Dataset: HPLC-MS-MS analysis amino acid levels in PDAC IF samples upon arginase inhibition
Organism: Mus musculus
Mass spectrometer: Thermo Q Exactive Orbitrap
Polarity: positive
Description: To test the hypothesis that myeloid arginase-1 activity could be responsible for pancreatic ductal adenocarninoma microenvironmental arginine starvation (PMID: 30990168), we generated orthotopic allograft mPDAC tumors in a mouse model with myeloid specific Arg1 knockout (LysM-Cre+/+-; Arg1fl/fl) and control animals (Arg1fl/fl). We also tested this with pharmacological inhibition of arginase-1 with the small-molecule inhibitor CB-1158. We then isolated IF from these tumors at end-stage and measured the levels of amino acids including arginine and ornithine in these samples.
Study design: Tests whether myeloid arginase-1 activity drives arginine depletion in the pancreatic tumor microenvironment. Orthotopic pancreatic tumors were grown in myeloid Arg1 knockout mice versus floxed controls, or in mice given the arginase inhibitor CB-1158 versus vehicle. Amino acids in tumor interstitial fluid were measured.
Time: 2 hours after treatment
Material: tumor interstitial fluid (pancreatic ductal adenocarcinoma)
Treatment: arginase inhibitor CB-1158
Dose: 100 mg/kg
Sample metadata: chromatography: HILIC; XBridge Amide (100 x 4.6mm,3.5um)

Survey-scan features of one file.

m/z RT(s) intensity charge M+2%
377.1012 711 7.4e4 - -
282.0483 711 7.2e4 - -
201.1119 711 6.6e4 - -
278.2114 711 5.0e4 - -
258.1096 711 4.6e4 - -
353.1311 711 4.4e4 - -
291.1793 711 4.1e4 - -
222.1122 711 3.8e4 - -
120.0777 711 3.6e4 - -
377.1191 711 3.6e4 - -
212.1487 711 3.6e4 - -
70.0651 713 6.4e5 - -
122.0345 713 1.7e5 - -
122.0464 713 8.1e4 - -
129.0545 713 7.6e4 - -
61.0479 713 3.9e4 - -
397.1039 713 3.7e4 - -
122.0802 714 5.5e5 - -
140.0991 714 5.3e5 - -
141.1139 714 3.4e5 - -
138.1014 714 1.0e5 - -
122.1039 714 8.0e4 - -
322.1687 714 5.1e4 - -
247.1839 716 3.9e5 - -
140.1183 716 3.1e5 - -
122.0772 716 1.5e5 - -
122.0672 716 1.1e5 - -
133.0921 716 1.1e5 - -
135.1011 716 8.2e4 - -
138.1078 716 6.9e4 - -
219.1223 716 6.0e4 - -
125.0758 716 5.5e4 - -
244.1902 716 5.1e4 - -
91.0834 717 9.9e4 - -
122.1121 717 5.5e4 - -
140.0471 718 3.4e5 - -
140.8852 718 1.3e5 - -
139.3373 718 1.2e5 - -
129.0675 718 5.9e4 - -
123.1033 718 4.8e4 - -
121.0764 718 3.3e4 - -
140.1703 720 4.2e5 - -
139.3396 720 2.7e5 - -
140.8822 720 2.5e5 - -
140.0905 720 2.4e5 - -
140.1203 720 1.5e5 - -
116.0898 720 1.3e5 - -
104.0867 720 1.1e5 - -
121.4594 720 9.9e4 - -
122.7145 720 9.4e4 - -
77.0268 720 6.0e4 - -
258.0038 720 5.7e4 - -
212.1600 720 4.6e4 - -
140.1679 721 3.0e5 - -
122.0930 721 2.1e5 - -
76.0392 721 1.9e5 - -
122.1340 721 1.5e5 - -
204.1227 721 1.0e5 - -
123.0905 721 9.5e4 - -
158.0923 721 8.3e4 - -
258.1097 721 7.8e4 - -
185.0919 721 7.5e4 - -
93.0990 721 7.2e4 - -
272.0912 721 6.7e4 - -
202.0435 721 6.6e4 - -
138.1154 721 5.0e4 - -
126.1025 721 3.2e4 - -
75.0570 723 5.0e5 - -
122.0349 723 1.0e5 - -
133.0929 723 6.5e4 - -
155.1186 723 6.4e4 - -
358.1825 723 5.3e4 - -
148.0601 723 5.2e4 - -
183.1200 723 4.7e4 - -
118.0746 723 4.4e4 - -
247.1774 723 3.4e4 - -
70.0651 724 5.5e5 - -
260.1964 724 4.3e5 1 -
140.0886 724 3.7e5 - -
122.0687 724 1.3e5 - -
177.1226 724 1.0e5 - -
185.0985 724 7.6e4 - -
140.1389 724 5.8e4 - -
324.1588 724 5.8e4 - -
156.1378 724 3.5e4 - -
122.1005 726 2.7e5 - -
185.1349 726 2.7e5 - -
140.1276 726 2.3e5 - -
147.1060 726 2.1e5 - -
286.2129 726 1.9e5 - -
187.1309 726 1.7e5 - -
167.1031 726 1.2e5 - -
368.1918 726 9.9e4 - -
415.2102 726 8.9e4 - -
186.1326 726 8.8e4 - -
147.1203 726 8.7e4 - -
330.1771 726 8.1e4 - -
215.0644 726 8.0e4 - -
324.2269 726 6.8e4 - -
89.0911 726 6.6e4 - -
